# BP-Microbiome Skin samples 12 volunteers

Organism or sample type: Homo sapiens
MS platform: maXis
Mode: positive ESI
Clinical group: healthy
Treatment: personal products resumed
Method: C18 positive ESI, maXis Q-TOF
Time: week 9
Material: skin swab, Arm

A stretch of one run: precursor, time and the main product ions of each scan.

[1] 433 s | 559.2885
103.0539 12
105.0700 12
175.1463 8
176.1131 7
208.0961 8
209.1413 7
227.1283 8
557.3414 9
557.3883 8
559.2869 100

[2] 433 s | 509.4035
89.0612 40
121.1024 24
133.0874 54
177.1071 39
182.1418 33
252.9860 26
253.2169 24
255.2305 31
327.2076 40
509.3986 100

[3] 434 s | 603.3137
105.0715 20
113.0631 8
118.0937 9
347.2569 7
397.7777 7
435.1436 8
481.2993 7
483.3717 22
497.8415 7
603.3126 100

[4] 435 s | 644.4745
117.0913 100
133.0889 88
142.0931 62
173.1186 93
176.1132 60
259.1636 60
307.7295 71
527.3959 80
638.9606 61
644.4716 61

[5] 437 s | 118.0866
102.0533 5
118.0852 100

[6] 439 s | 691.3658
109.9981 6
226.9534 6
287.1571 7
316.2498 7
527.3947 6
548.3255 7
571.4147 13
572.4198 8
611.4589 9
691.3690 100

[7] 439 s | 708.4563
89.0607 21
97.1064 23
133.0862 24
233.0759 28
465.3156 24
611.4874 42
628.4938 100
629.5087 28
633.9385 22
676.4154 22

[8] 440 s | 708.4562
133.0843 62
177.1117 82
227.1323 46
253.0681 43
281.2520 48
365.1336 41
367.2745 53
391.2666 50
628.4891 100
705.5067 50

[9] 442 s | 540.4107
97.1036 36
157.1222 35
174.1322 34
197.2216 32
283.2492 35
327.2029 34
522.4037 54
523.4174 41
537.3669 36
540.4119 100

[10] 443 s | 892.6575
89.0606 20
101.0617 19
133.0837 46
149.0239 19
197.2318 20
556.1172 19
579.3730 19
791.3850 19
890.3351 20
892.6580 100

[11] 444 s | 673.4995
115.0757 65
116.0802 99
133.0804 55
173.1156 71
175.1333 69
223.0314 50
254.2046 54
656.4609 66
656.9565 52
673.5023 100

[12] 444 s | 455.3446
89.0609 25
124.0824 30
168.1046 26
199.1160 27
265.1727 27
285.2824 48
340.2167 30
340.7086 27
446.8332 100
447.8449 33

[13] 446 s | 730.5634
103.0336 73
197.1460 72
227.1261 71
227.1791 100
231.1976 62
287.2004 73
296.2897 67
341.0683 62
402.9042 63
727.4621 70

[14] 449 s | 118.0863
118.0859 100

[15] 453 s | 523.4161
125.0943 44
133.0858 49
135.0916 57
143.1067 55
177.0668 45
221.1368 80
269.2525 100
283.1722 42
408.3174 45
458.7903 45

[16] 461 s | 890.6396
177.1193 18
216.9286 18
274.9602 16
283.2644 100
419.2477 15
453.3566 15
603.4473 18
630.2002 20
757.4649 15
890.6507 57

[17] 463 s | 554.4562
120.0829 66
134.0999 60
181.1586 52
221.1445 64
300.2004 74
309.2783 66
535.5299 54
537.4374 77
546.8600 58
554.4527 100

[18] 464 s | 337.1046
97.0045 34
122.0405 30
195.0583 30
244.8412 29
285.2668 25
301.2827 23
303.1489 32
319.2900 30
335.2417 43
337.1078 100

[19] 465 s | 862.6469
89.0628 45
133.0865 84
141.1609 32
239.0005 33
239.2342 37
317.2153 34
657.9966 35
837.3994 37
845.5987 37
862.6459 100

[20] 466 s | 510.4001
152.1119 45
171.1155 39
271.2628 61
309.2795 100
310.2864 39
353.2129 45
421.2319 42
465.3905 45
493.4074 45
510.3967 90

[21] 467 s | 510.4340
83.1041 51
177.1302 58
267.1869 48
309.1942 48
309.2773 100
377.2040 44
462.8741 48
465.7870 50
475.3905 50
493.4207 100

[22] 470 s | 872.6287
89.0643 15
133.0892 15
254.1794 15
268.3124 13
309.2762 100
309.3831 13
310.2816 30
441.3900 14
488.3463 15
872.6303 85

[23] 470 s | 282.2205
91.0015 8
97.0671 16
149.0699 9
167.1447 10
211.1346 12
240.1144 11
265.1631 16
266.1611 8
282.2221 100

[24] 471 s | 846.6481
115.1105 24
117.0955 25
127.1504 21
173.1486 37
231.1887 18
270.0376 19
331.1448 20
465.3236 27
807.9996 29
846.6454 100

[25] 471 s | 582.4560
133.1035 17
135.0845 15
177.1136 16
283.2615 100
284.2660 19
302.2150 15
363.7816 14
565.4222 17
580.4370 18
582.4597 61

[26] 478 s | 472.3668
121.1002 10
210.1199 14
303.2355 12
338.7231 10
366.2619 10
375.3460 37
376.3496 14
392.3684 9
398.6623 10
472.3673 100

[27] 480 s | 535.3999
87.0479 69
111.0849 58
243.1241 57
404.2704 64
417.7387 68
503.4681 59
504.8831 65
505.3790 63
526.8793 65
527.3940 100

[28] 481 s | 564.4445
124.0803 10
157.1147 9
205.1472 9
309.2783 100
310.2818 35
504.3159 8
547.4205 15
549.4161 10
562.3506 8
564.4465 23

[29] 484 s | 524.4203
89.0606 40
113.1308 41
171.1026 45
174.0746 41
191.1386 43
315.2897 56
381.3349 59
382.2999 43
507.4223 100
524.4248 84

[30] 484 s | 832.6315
133.0871 80
177.1106 45
283.2653 45
300.2348 36
379.2958 46
524.3730 34
766.0236 37
815.6067 47
829.4229 36
832.6306 100

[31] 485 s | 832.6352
133.0850 47
159.0994 35
173.1003 38
177.1158 30
284.8171 33
357.3360 29
367.1451 29
414.2640 28
471.1008 30
832.6418 100

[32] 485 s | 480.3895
89.0606 57
141.1681 56
177.1091 58
203.1703 100
241.1568 58
435.3715 84
436.3585 62
460.2733 73
463.4219 75
465.4023 67

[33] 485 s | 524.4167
90.0633 75
124.0825 87
257.2406 59
295.8796 60
381.3390 61
382.3332 68
442.3647 57
457.1865 65
507.4223 71
524.4167 100

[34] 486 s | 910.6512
115.1142 16
311.2847 13
331.2101 12
447.2985 12
608.5264 11
715.4916 12
792.1680 13
883.6154 14
906.6905 20
910.6486 100

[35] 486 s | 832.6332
134.0907 94
263.9054 98
387.2309 88
395.1059 91
495.3694 100
553.3968 98
694.4639 89
751.4854 98
799.0199 92
824.0042 86

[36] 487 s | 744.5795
89.0633 41
173.1545 34
177.1134 45
179.0802 30
241.1938 34
283.2726 28
309.0930 29
414.8306 29
740.5610 28
744.5860 100

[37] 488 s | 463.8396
99.1186 72
107.1047 59
107.9685 74
111.1121 65
115.1130 100
184.2215 62
243.1736 71
259.1635 79
329.2124 93
403.2477 76

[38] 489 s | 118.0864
114.9585 30
114.9926 5
118.0865 100

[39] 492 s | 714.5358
91.0526 54
117.0976 52
133.0861 50
184.0784 52
255.2134 55
271.1821 48
380.2988 69
485.3239 51
618.4683 62
714.5369 100

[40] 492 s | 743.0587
137.0602 38
173.1533 100
231.2013 61
235.1682 51
298.7311 39
309.2745 40
345.1556 39
390.8300 41
617.5430 42
724.0295 43

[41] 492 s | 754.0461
97.1043 46
115.1123 78
173.1537 69
175.1403 44
185.1250 45
269.7172 47
298.7390 50
748.0228 62
751.1469 50
752.0632 100

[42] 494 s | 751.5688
117.0929 67
147.8781 55
173.1539 51
212.1532 61
233.1802 54
269.7264 52
271.1690 50
638.2645 53
749.5323 59
751.5688 100

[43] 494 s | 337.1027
121.9899 14
135.0037 24
167.1446 28
178.0945 14
269.8612 17
283.1687 20
319.2809 26
319.3112 19
335.1833 18
337.1057 100

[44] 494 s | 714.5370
97.0984 35
199.1048 39
233.1788 36
241.0948 39
251.1206 40
377.2270 35
503.3250 40
617.4557 100
647.3669 38
714.5353 98

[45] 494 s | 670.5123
127.1481 24
133.0889 36
145.1227 28
149.0602 24
171.0141 23
255.2358 26
262.2448 30
313.8009 24
413.2125 25
670.5026 100

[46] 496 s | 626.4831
99.1166 33
177.1143 36
204.1545 35
207.8781 32
217.1246 34
287.7094 33
391.3332 45
404.7659 33
610.4891 53
626.4852 100

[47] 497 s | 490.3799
99.0928 45
115.1150 82
117.0912 78
166.1309 61
173.1548 97
231.1931 100
240.2406 45
311.2975 100
427.3657 51
488.3591 50

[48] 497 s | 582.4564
109.1095 29
178.1290 33
187.1361 26
267.1705 24
295.6811 27
316.2812 30
355.1881 26
356.7709 26
547.7896 27
582.4586 100

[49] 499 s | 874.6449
133.1027 11
165.1256 11
257.2406 11
288.1751 12
307.2608 11
309.2747 10
311.2934 100
312.2938 24
365.1024 10
874.6489 46

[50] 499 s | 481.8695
97.0993 55
117.0927 98
119.9000 59
173.1545 100
174.1532 54
214.1618 63
233.1739 85
271.2674 61
407.3580 59
463.4048 67

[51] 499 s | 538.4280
89.0600 72
134.0861 35
184.8940 47
201.1691 39
293.2253 40
308.2338 42
353.9681 37
370.8031 46
495.4137 42
538.4277 100

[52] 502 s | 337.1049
140.0814 30
155.9484 4
166.0953 39
167.9193 20
173.0689 52
246.1620 28
333.8638 16
335.2965 29
335.3329 20
337.1057 100

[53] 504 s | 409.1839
116.0518 54
128.1433 39
130.0723 36
133.0845 35
153.0993 43
172.1147 68
204.0897 100
240.9009 41
312.8091 43
349.2086 36

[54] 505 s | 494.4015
88.9781 68
89.0616 70
117.0956 74
119.0656 65
239.1467 100
272.1948 83
283.2660 73
417.2960 76
449.3774 91
483.4999 74

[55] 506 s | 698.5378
108.0800 31
131.1071 33
133.0863 32
163.1112 33
311.2933 96
351.2542 30
402.2823 33
683.5219 30
695.9651 30
698.5327 100

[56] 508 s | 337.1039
109.0972 25
149.0628 31
151.0983 35
175.1464 22
177.1330 24
180.0606 26
303.8175 17
314.0301 22
335.1961 20
337.1039 100

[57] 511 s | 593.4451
89.0604 73
102.0658 40
103.0778 57
177.1157 57
312.7545 54
324.2407 40
325.7050 49
461.2674 51
584.9224 100
593.4415 69

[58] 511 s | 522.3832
115.1115 87
117.0895 41
133.0840 29
173.1524 100
185.1344 36
214.1537 43
243.1747 33
249.2043 22
311.2939 27
513.8686 20

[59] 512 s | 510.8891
107.0471 37
115.0758 60
115.1135 100
117.0922 37
158.9622 61
173.1543 79
175.1331 90
203.1633 42
233.1735 83
290.2374 43

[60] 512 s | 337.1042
97.0985 32
132.9880 66
151.0962 34
162.9057 34
216.2001 31
221.2243 27
264.0896 23
335.1836 27
335.2249 31
337.1031 100

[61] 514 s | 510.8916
101.0962 47
115.1119 52
117.0936 74
173.1519 74
175.1290 76
214.1599 72
231.2191 40
280.2029 44
291.2143 100
499.3507 46

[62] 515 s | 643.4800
111.1184 49
133.0889 48
195.1445 55
205.1444 48
366.2657 49
403.2879 46
433.2465 55
599.4178 59
641.5454 62
643.4818 100

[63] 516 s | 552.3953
108.0780 50
133.0882 100
144.0858 55
169.1958 50
271.2674 54
355.7956 54
541.3909 76
541.4034 58
541.8925 83
549.4161 64

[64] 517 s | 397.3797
111.1142 44
176.9662 46
219.0182 46
219.2095 46
236.9950 76
284.8205 57
378.7036 62
395.2838 57
395.3618 54
397.3824 100

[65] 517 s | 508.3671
89.0602 93
127.1460 66
133.0834 74
164.1021 91
253.3011 57
269.7209 49
274.1695 51
283.1756 55
497.8849 76
499.3854 100

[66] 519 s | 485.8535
89.0594 68
133.0849 49
133.1004 75
166.0931 55
177.1215 100
211.1354 49
351.1949 99
474.8595 57
477.3374 91
485.8597 76

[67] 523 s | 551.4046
115.1112 65
117.0904 21
173.1530 100
185.1345 33
214.1550 45
233.1705 18
243.1752 20
269.7178 24
289.2530 17
551.3979 17

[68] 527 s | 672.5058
131.1080 58
133.0845 100
271.3264 71
359.2650 74
361.2421 58
415.3288 96
431.3451 58
499.3373 61
551.0517 71
664.0053 64

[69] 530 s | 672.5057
111.9646 57
133.0844 64
177.1107 81
179.1229 60
229.1502 58
245.1401 71
271.2185 58
322.2311 62
372.7889 61
672.5004 100

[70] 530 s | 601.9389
111.1185 68
131.1627 77
163.1164 66
208.1794 100
231.0711 91
235.1533 66
265.1407 67
353.2618 84
378.7967 76
591.4369 100

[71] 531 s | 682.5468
89.0588 10
125.1345 7
227.2007 94
227.2388 9
228.2028 25
359.2766 10
636.7347 8
680.0103 10
680.1567 8
682.5455 100

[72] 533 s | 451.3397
90.9788 30
175.1359 28
177.1119 29
223.1125 30
225.2490 27
233.1730 28
257.2376 27
282.8447 28
407.3342 28
451.3393 100

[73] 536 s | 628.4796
86.0639 64
117.0933 51
271.2640 71
306.2440 40
319.7732 44
329.2484 46
345.2555 43
406.3272 41
626.4373 42
628.4858 100

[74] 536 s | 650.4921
91.0830 29
103.0720 30
155.1821 32
183.2083 32
184.8885 45
256.1353 35
329.3061 30
380.2834 29
534.3708 30
650.4910 100

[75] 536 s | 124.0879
77.0167 36
124.0859 100

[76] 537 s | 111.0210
84.9922 24
89.6394 10
97.0123 13
99.5113 95
100.5069 25
108.5177 100
109.5003 29
109.5165 31

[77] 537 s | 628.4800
113.0568 64
115.1355 61
131.1080 87
211.2163 62
335.7734 64
431.8737 67
448.4513 69
615.0858 62
622.4339 100
625.5007 86

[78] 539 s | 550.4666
113.1477 11
117.0912 10
171.1369 25
227.1997 100
228.2001 16
265.2473 9
349.1561 8
536.9836 8
538.9985 9
550.4665 29

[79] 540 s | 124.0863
123.0916 12
123.9630 12
124.0375 34
124.0874 100

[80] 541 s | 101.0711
101.0725 100

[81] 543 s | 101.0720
101.0726 100

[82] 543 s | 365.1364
110.0086 31
225.0104 26
245.0655 25
252.8819 27
296.8655 22
298.8692 28
301.8873 24
349.3497 23
363.2553 25
365.1314 100

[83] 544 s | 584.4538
125.1368 54
177.1075 100
278.2137 73
316.1695 58
316.3033 70
331.2108 63
454.8144 55
576.4407 57
582.4076 97
582.4715 83

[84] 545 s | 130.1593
111.0180 14
130.1604 100

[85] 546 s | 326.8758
90.9763 71
158.9643 100
162.9095 44
192.9073 34
196.1262 38
210.8844 32
240.8823 30
283.1324 34
308.9011 32
325.3138 32

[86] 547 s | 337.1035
97.0652 100
133.0797 69
184.8967 75
226.9227 59
251.0294 48
252.8817 55
267.0895 76
293.1402 65
319.1729 58
320.2926 68

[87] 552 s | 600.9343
89.0656 32
115.1115 95
117.0925 85
173.1534 100
174.1471 52
175.1552 43
185.1367 49
214.1540 44
231.1974 32
233.1750 36

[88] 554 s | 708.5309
85.1186 66
88.9818 59
137.1021 61
147.0990 100
185.1578 60
217.0836 61
226.9528 66
359.2648 60
554.8659 56
708.5325 69

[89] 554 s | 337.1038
132.9857 20
179.0934 17
184.8858 28
185.7870 29
190.8995 24
252.8973 23
256.1290 22
277.1034 38
293.1809 34
337.1037 100

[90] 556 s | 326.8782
90.9769 100
158.9649 73
184.8907 39
190.9036 46
213.0841 47
235.8887 33
261.8944 32
281.0357 39
284.8125 31
302.9174 50

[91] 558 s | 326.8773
90.9784 100
133.0845 34
158.8491 40
158.9621 87
162.9073 31
243.8845 30
246.8365 30
279.9050 38
324.9814 31
325.3220 40

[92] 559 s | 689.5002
101.0857 56
103.0755 62
108.0863 66
189.1650 57
328.2071 60
343.7578 74
392.8097 58
526.3689 63
581.4038 59
689.4965 100

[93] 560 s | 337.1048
135.0339 3
162.9032 17
170.9675 19
190.8969 24
203.0004 26
221.0914 20
264.9756 21
319.2476 24
319.2884 32
337.1042 100

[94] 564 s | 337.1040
133.0798 33
167.9244 69
170.9701 36
184.8914 40
198.1804 43
221.1327 32
269.3131 30
305.1564 45
319.2760 35
337.1056 100

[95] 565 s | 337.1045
95.0894 56
134.0907 41
151.0937 60
200.8676 21
202.9862 33
252.8817 30
297.8937 36
320.2891 22
335.2600 41
337.1050 100

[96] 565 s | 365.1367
90.9760 22
172.1157 25
185.8874 21
191.9282 25
196.8617 29
252.8737 32
274.9304 21
331.3115 21
363.2247 26
365.1375 100

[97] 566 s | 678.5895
227.2008 86
241.2123 33
255.2295 100
256.2257 38
283.2573 33
308.9008 28
675.4561 33
676.3789 30
676.4853 29
678.5840 33

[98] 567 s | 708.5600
117.0848 7
161.1167 9
219.1594 7
227.2006 100
227.2462 8
228.2041 35
291.2339 8
341.7629 7
639.1895 8
708.5574 38

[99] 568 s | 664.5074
76.0758 65
115.1127 87
117.0757 55
119.0721 54
244.1729 60
271.2674 60
326.8757 62
359.7700 58
655.9947 85
664.5049 100

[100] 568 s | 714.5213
117.0900 27
137.1068 27
226.1626 30
228.2031 35
268.0357 38
274.8940 30
354.7876 28
414.3205 32
692.7885 28
714.5207 100
